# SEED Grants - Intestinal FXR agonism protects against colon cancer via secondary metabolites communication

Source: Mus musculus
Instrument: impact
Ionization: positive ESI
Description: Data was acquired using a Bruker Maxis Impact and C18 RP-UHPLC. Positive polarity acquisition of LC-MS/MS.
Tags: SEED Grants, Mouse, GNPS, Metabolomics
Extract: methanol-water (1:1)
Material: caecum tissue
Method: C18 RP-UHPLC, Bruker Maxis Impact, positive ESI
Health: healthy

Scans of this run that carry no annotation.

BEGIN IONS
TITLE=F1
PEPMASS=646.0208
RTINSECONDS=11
150.976 5
227.149 5
296.988 5
328.995 6
437.018 4
485.527 6
500.895 5
624.006 4
644.009 100
END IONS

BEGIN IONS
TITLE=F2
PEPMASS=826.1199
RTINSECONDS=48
188.070 30
189.073 3
205.097 7
622.029 100
623.031 14
END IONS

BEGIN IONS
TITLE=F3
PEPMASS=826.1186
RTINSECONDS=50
146.060 4
188.071 34
189.074 4
205.097 8
622.029 100
623.032 13
END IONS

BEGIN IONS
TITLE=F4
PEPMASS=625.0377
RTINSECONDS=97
393.970 4
477.990 5
540.006 13
541.009 5
558.016 5
622.029 100
623.031 35
END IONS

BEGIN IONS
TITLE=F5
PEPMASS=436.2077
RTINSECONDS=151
110.073 6
110.091 4
112.111 7
120.080 9
121.066 7
126.056 5
131.008 4
133.088 4
136.073 10
145.089 4
146.095 5
151.086 4
162.092 100
163.090 5
163.121 4
164.144 4
167.080 4
196.986 4
200.068 8
204.138 14
205.113 4
208.091 4
213.023 4
233.098 5
244.123 4
255.065 4
275.172 16
280.092 5
301.083 6
308.154 4
309.106 4
322.094 4
323.122 17
324.139 4
371.065 8
421.198 4
END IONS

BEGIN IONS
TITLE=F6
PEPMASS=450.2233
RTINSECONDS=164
81.035 6
84.041 4
110.070 10
112.086 5
112.114 7
113.039 4
116.071 6
121.066 5
133.054 5
162.091 100
163.095 19
170.056 5
196.074 5
197.127 4
207.052 5
210.091 5
222.160 5
232.099 5
235.053 7
240.035 7
241.125 5
242.167 4
243.077 5
247.057 4
248.187 5
271.131 4
275.178 20
283.088 6
291.134 6
316.985 4
326.650 5
337.137 20
342.078 4
349.145 7
388.173 6
418.039 5
END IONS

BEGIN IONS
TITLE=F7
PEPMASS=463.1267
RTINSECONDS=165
97.043 7
110.074 10
112.037 6
119.051 6
129.100 9
132.075 6
136.076 5
149.106 6
152.033 9
164.069 5
167.024 6
170.040 9
171.152 6
185.089 5
187.002 8
203.127 6
204.094 5
205.019 24
223.031 43
241.038 100
242.043 10
257.106 7
259.052 16
275.192 6
279.057 11
297.064 41
298.066 23
299.116 8
304.040 6
309.117 6
315.077 17
336.084 7
384.889 5
385.208 6
426.229 6
447.209 5
END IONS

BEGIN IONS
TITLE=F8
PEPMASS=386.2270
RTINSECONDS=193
93.044 4
112.112 100
113.072 4
113.114 17
120.080 3
121.022 3
131.973 4
148.101 4
159.097 4
160.056 4
183.092 4
195.084 4
197.210 4
203.989 3
207.037 5
219.104 3
225.195 25
226.197 5
227.101 5
229.112 4
235.201 3
236.002 3
238.087 3
241.009 3
253.193 5
270.096 4
272.129 4
273.142 14
296.120 4
298.145 4
300.186 4
310.193 4
322.127 3
331.158 4
341.129 4
344.190 5
END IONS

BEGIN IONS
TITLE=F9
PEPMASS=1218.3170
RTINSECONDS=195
127.041 7
292.128 4
319.036 4
358.163 4
374.064 4
379.249 4
390.040 20
391.037 5
408.052 100
409.068 13
440.169 4
552.091 35
553.203 4
570.103 4
714.145 44
715.154 22
716.198 8
732.137 6
732.174 5
757.212 4
801.772 4
840.185 6
841.187 4
858.192 5
876.195 90
877.216 24
878.209 10
896.230 4
1022.244 4
1038.257 27
1039.249 11
1056.255 8
1060.286 4
1200.306 6
1201.315 5
1218.320 24
END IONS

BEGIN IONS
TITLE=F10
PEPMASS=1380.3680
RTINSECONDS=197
204.086 3
377.146 3
390.042 26
391.051 5
408.047 11
467.202 3
534.086 17
535.086 6
536.137 3
552.100 34
553.104 6
570.113 5
696.140 4
714.148 100
714.396 3
715.159 42
716.171 15
840.187 6
873.086 3
876.202 68
877.208 35
878.202 9
908.462 3
1038.263 32
1039.259 17
1040.277 4
1041.268 3
1108.827 4
1200.312 18
1201.275 4
1201.351 4
1202.301 5
1362.361 6
1363.356 3
1380.367 46
END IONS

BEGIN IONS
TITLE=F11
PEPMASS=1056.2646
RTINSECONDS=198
348.090 8
374.067 4
390.042 13
391.043 4
408.053 100
409.056 30
410.055 8
552.095 34
553.098 14
570.105 4
696.142 3
714.149 42
715.147 12
732.161 8
733.164 4
840.184 4
876.201 43
877.204 19
878.205 4
894.201 7
1038.243 11
1039.252 5
1056.266 62
END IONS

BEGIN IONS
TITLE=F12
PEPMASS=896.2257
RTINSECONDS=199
143.084 3
204.082 3
220.110 3
229.119 4
229.157 3
249.101 3
282.143 3
283.127 3
348.092 20
390.039 15
391.041 3
392.052 4
398.706 4
408.054 100
408.136 4
409.061 17
410.059 6
539.172 3
552.099 19
552.202 3
611.245 4
643.318 3
673.107 4
677.939 3
714.148 8
718.390 3
732.155 20
733.153 4
734.177 22
735.173 7
736.179 4
778.600 4
834.772 3
894.221 20
896.223 28
END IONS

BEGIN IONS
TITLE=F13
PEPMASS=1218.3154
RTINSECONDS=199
390.044 22
391.046 8
408.053 12
534.085 20
535.087 6
552.096 19
553.098 3
696.137 4
714.149 100
715.153 33
716.158 9
858.190 5
876.202 52
877.201 21
878.211 8
1038.253 23
1039.255 7
1040.250 4
1200.307 7
1201.303 4
1202.310 3
1218.318 53
END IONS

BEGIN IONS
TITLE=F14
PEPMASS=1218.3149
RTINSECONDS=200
150.061 3
266.076 4
348.106 3
362.104 3
390.042 48
391.035 4
408.075 4
409.064 7
534.081 35
535.095 7
552.092 18
553.096 5
570.101 3
697.140 6
703.600 3
714.143 100
714.307 4
715.153 31
716.152 12
858.173 3
876.199 58
877.204 32
878.193 10
984.746 3
1020.259 3
1038.249 28
1039.253 10
1200.304 5
1201.292 4
1202.312 7
1218.314 50
END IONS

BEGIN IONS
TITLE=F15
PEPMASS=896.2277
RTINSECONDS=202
348.088 13
349.092 4
374.063 8
390.041 22
408.054 100
409.059 28
410.052 10
552.096 30
553.100 6
714.150 19
715.153 3
734.176 14
735.168 4
894.208 18
896.224 39
END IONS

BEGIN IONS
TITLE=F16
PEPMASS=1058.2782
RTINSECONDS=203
390.042 32
391.047 12
392.042 6
408.054 13
409.059 3
534.088 17
535.089 8
536.089 5
552.096 28
553.093 7
554.099 4
696.142 4
714.147 100
715.152 35
716.162 13
717.141 4
876.206 32
877.202 11
878.204 6
1038.269 4
1056.266 15
1058.281 56
END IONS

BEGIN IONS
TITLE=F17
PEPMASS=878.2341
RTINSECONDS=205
145.096 8
156.084 7
195.064 7
204.084 7
209.093 7
247.052 7
291.108 7
347.176 7
374.062 12
385.227 7
390.066 13
392.088 9
393.089 10
467.536 9
497.120 7
511.959 7
518.108 12
536.114 100
536.162 14
537.119 24
538.133 9
554.133 7
554.169 9
603.580 7
634.265 8
667.288 7
680.150 11
698.175 53
698.250 7
699.170 18
711.629 8
716.178 12
750.196 9
794.835 8
860.223 9
878.235 46
END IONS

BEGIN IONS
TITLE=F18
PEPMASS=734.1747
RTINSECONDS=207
348.086 46
349.093 3
374.065 10
390.042 15
391.051 5
408.053 100
409.058 18
410.048 7
552.101 9
732.157 16
734.183 12
END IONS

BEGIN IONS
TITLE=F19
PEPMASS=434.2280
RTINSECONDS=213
104.050 4
112.115 21
113.114 6
114.120 5
116.072 4
120.078 5
135.077 5
137.042 4
143.076 4
145.066 5
146.096 100
147.099 12
169.103 5
178.052 4
178.085 5
188.141 6
192.916 5
201.104 4
202.062 4
211.140 5
231.182 7
238.119 7
259.180 21
288.189 5
291.077 7
292.119 4
297.083 4
302.093 5
303.132 6
305.179 5
308.991 4
309.175 4
321.140 20
322.143 6
348.228 5
434.230 4
END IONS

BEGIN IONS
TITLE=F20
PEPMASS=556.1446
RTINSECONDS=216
348.087 56
349.092 14
350.087 3
374.065 73
375.069 19
376.070 4
392.076 78
393.081 14
394.080 3
554.127 7
556.144 100
END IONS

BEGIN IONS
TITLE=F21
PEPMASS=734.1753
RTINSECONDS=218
348.085 19
349.090 3
374.068 17
375.072 4
390.043 100
391.047 21
392.041 6
408.053 40
409.059 9
534.084 18
535.086 7
552.097 17
553.096 7
734.175 33
END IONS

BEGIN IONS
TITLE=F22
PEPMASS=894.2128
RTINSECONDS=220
118.090 5
134.095 4
155.084 4
337.175 5
374.076 10
383.281 4
390.045 39
391.042 9
408.048 13
409.054 4
428.169 4
429.087 5
470.336 4
487.288 4
500.235 4
507.075 5
534.050 5
534.105 7
552.095 100
553.101 26
554.097 13
563.190 4
565.777 4
601.102 5
611.578 4
667.283 6
696.134 5
697.149 4
714.147 68
715.148 28
716.156 14
755.232 5
795.090 5
876.214 15
877.233 6
894.214 68
END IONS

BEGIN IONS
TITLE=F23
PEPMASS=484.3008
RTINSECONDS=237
95.062 6
107.051 3
110.070 35
112.085 6
119.087 4
125.095 4
130.082 4
147.115 10
156.077 53
157.077 4
157.129 3
159.077 6
169.103 3
171.112 4
175.111 5
188.108 3
189.109 3
193.122 6
194.123 3
211.126 5
211.180 3
237.125 3
239.199 3
245.107 3
267.204 3
306.253 4
312.238 3
319.068 3
331.207 5
351.084 4
430.176 3
438.295 16
439.295 10
447.266 3
466.301 7
484.302 100
END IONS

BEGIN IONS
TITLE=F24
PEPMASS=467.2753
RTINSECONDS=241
96.089 8
105.073 8
110.071 23
111.078 9
121.038 25
121.100 13
139.049 100
139.084 7
140.050 13
142.093 7
181.062 7
194.082 8
209.127 7
216.137 8
223.144 7
243.985 8
263.164 8
265.158 8
269.194 7
274.121 9
291.140 7
305.147 8
321.152 8
324.146 11
328.234 8
337.174 8
341.150 9
342.157 9
374.061 8
383.155 7
385.150 8
422.295 18
448.336 16
449.274 8
465.162 7
467.275 48
END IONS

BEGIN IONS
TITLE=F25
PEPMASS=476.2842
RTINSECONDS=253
97.106 3
98.058 7
120.079 3
126.056 40
131.005 4
144.063 19
160.067 3
160.124 3
163.107 3
172.062 14
173.095 4
173.134 5
183.106 4
186.057 3
189.090 4
190.072 100
191.074 10
194.091 5
211.133 4
213.137 4
272.145 6
289.127 3
290.163 5
293.219 7
332.682 4
360.695 4
458.290 4
476.282 4
END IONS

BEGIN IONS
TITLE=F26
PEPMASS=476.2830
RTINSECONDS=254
91.058 4
98.060 5
120.082 4
125.097 4
126.054 40
130.050 6
144.064 19
144.087 3
145.066 4
149.011 5
153.093 3
159.127 4
172.059 27
173.126 6
177.120 3
183.111 8
184.944 4
190.070 100
191.076 9
194.028 4
194.062 4
198.024 4
205.077 3
208.063 4
211.134 4
227.105 4
241.013 4
244.153 7
259.082 4
299.173 3
328.144 3
333.202 7
366.117 4
387.072 4
401.963 3
462.053 3
END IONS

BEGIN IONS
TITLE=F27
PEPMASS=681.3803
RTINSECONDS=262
93.038 8
102.052 8
114.071 7
117.057 8
129.103 8
266.149 10
271.061 8
274.154 12
301.112 7
320.969 8
323.100 6
332.135 6
335.039 6
339.234 6
341.105 7
361.417 10
420.221 6
432.220 6
438.177 6
451.170 7
467.536 6
485.294 6
488.274 7
491.100 7
521.548 6
574.280 6
575.284 7
581.818 7
587.031 7
592.280 7
622.027 100
623.037 20
639.329 6
667.294 6
674.700 6
679.354 7
END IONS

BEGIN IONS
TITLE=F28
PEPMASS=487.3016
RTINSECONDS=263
86.097 58
119.084 100
121.066 77
130.106 54
136.122 54
147.116 53
147.149 63
149.131 54
157.086 50
159.136 71
169.104 60
173.127 63
175.108 60
177.124 79
185.131 78
191.145 68
192.110 50
194.065 57
195.101 66
197.120 69
203.165 51
224.079 58
229.007 53
237.135 54
245.077 58
246.095 51
247.200 56
277.210 51
282.195 51
293.213 75
297.182 59
321.071 53
329.147 51
451.291 72
468.306 60
471.313 53
END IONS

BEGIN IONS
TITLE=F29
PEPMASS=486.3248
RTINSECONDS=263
83.064 8
105.068 9
113.072 8
133.070 6
147.117 11
149.121 7
151.071 8
157.101 14
165.131 7
171.116 9
173.115 6
183.122 8
187.147 8
191.143 9
205.157 8
211.145 7
215.141 8
219.141 9
239.156 8
251.127 8
251.190 9
252.157 7
259.959 6
269.154 13
277.216 10
282.163 6
293.211 6
301.175 8
342.012 11
353.248 7
378.093 8
400.177 6
413.285 7
431.214 8
484.295 11
486.322 100
END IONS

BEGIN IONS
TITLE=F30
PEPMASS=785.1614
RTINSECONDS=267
86.099 8
113.071 7
185.058 7
227.105 9
253.131 7
291.097 8
299.138 8
364.074 7
367.158 6
387.245 7
397.038 7
403.245 100
404.251 33
405.244 7
421.255 14
495.235 8
537.208 7
590.191 7
591.166 16
596.124 7
615.266 9
619.168 9
622.145 13
634.005 6
666.165 13
695.647 7
696.121 7
714.112 11
715.148 7
716.560 9
724.136 8
739.169 8
757.477 7
771.384 7
775.979 7
785.159 56
END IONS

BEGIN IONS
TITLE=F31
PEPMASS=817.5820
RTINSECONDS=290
111.073 3
129.101 10
136.080 5
138.055 6
145.109 5
157.098 4
159.093 5
159.115 11
171.115 8
183.147 4
187.147 3
213.167 4
228.138 4
244.158 5
245.121 4
255.213 6
259.166 4
273.182 4
319.240 5
337.252 12
338.252 5
355.217 5
355.263 100
356.268 29
361.277 4
373.191 5
373.275 49
374.278 16
379.207 4
385.194 5
391.280 4
411.237 3
570.300 4
581.315 5
707.408 4
776.809 4
END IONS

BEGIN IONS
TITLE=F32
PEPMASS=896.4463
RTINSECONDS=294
86.098 14
136.075 89
137.079 15
217.117 100
227.176 16
235.109 13
238.117 12
348.193 19
373.222 18
385.174 16
456.207 16
460.249 24
485.223 17
547.280 40
548.280 12
575.758 27
576.262 16
625.292 59
625.792 42
648.296 12
676.321 23
677.328 14
681.830 68
682.333 41
682.841 12
738.371 24
738.875 31
739.375 18
763.357 52
764.362 24
773.897 32
774.394 37
774.890 27
855.421 16
864.408 77
865.411 30
END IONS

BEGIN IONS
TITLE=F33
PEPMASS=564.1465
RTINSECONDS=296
95.087 2
104.053 3
112.115 2
129.070 2
159.023 2
226.006 3
254.157 5
272.048 2
299.076 3
310.207 4
311.146 3
324.159 2
338.978 2
353.034 2
363.068 3
395.199 3
397.135 2
412.671 2
414.038 2
415.176 3
446.122 8
446.266 2
447.155 3
505.130 50
506.135 21
506.213 2
507.127 6
525.753 3
534.254 3
540.011 2
541.281 2
547.432 2
561.313 3
562.150 3
562.312 3
564.143 100
END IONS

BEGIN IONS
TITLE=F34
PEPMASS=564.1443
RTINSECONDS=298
105.069 4
109.120 4
140.068 4
158.960 4
183.113 4
209.120 5
229.148 4
247.166 4
270.162 4
311.174 4
347.129 4
355.261 6
377.102 5
391.142 4
394.106 4
399.110 4
411.218 4
412.062 5
414.150 4
415.179 5
431.229 5
434.300 4
446.124 7
464.191 4
465.233 8
490.281 4
504.137 4
505.128 63
506.138 18
507.140 9
520.373 4
525.314 6
543.012 4
544.283 6
561.996 4
564.145 100
END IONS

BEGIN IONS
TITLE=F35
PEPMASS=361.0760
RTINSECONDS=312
304.097 5
328.063 3
330.074 4
348.087 100
349.090 17
350.093 3
361.077 4
END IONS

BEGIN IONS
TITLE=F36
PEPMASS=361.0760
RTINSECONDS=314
93.069 5
105.033 6
105.068 5
120.046 5
125.998 5
129.070 7
135.007 6
149.079 6
160.996 4
163.073 7
164.082 4
179.086 4
195.117 4
196.073 5
199.148 4
219.015 6
228.148 6
230.092 4
253.114 4
262.099 4
263.177 4
271.011 4
274.083 5
299.976 4
301.135 5
304.097 14
311.908 6
328.058 14
329.065 4
330.073 7
331.061 5
341.180 5
346.067 5
348.088 100
349.090 21
352.082 4
END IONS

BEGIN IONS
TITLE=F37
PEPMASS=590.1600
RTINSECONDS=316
358.068 2
472.129 4
529.150 4
531.148 57
532.151 16
533.151 3
588.163 4
590.160 100
END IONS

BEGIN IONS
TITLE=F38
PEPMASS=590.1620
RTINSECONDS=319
111.118 1
125.091 1
142.939 2
180.100 2
190.066 1
194.089 1
309.173 1
333.033 2
349.032 2
363.140 1
389.222 2
472.130 3
487.873 1
511.259 2
529.154 4
530.161 1
530.915 1
531.091 1
531.146 41
532.154 14
533.158 2
551.267 1
588.163 6
590.161 100
END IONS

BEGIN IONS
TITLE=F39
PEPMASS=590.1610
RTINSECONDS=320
134.064 2
134.997 2
177.120 2
246.131 2
311.079 2
335.185 2
356.134 4
409.165 4
416.923 2
472.243 2
529.152 4
529.284 2
530.162 3
531.146 63
532.149 24
533.169 3
548.282 2
571.249 3
575.292 4
588.166 7
590.162 100
END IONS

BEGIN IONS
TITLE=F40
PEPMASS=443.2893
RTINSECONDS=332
76.929 4
91.057 7
105.070 5
120.086 9
133.030 5
135.084 5
141.998 5
143.088 5
144.135 5
149.109 6
155.034 5
156.988 5
159.116 9
167.015 5
167.999 6
168.979 4
182.196 5
185.129 5
188.971 4
213.174 10
215.150 4
239.092 5
245.063 5
245.156 5
247.082 5
255.209 5
263.067 5
349.174 5
351.182 9
351.242 5
354.216 5
369.191 5
371.212 5
414.074 5
425.268 8
443.288 100
END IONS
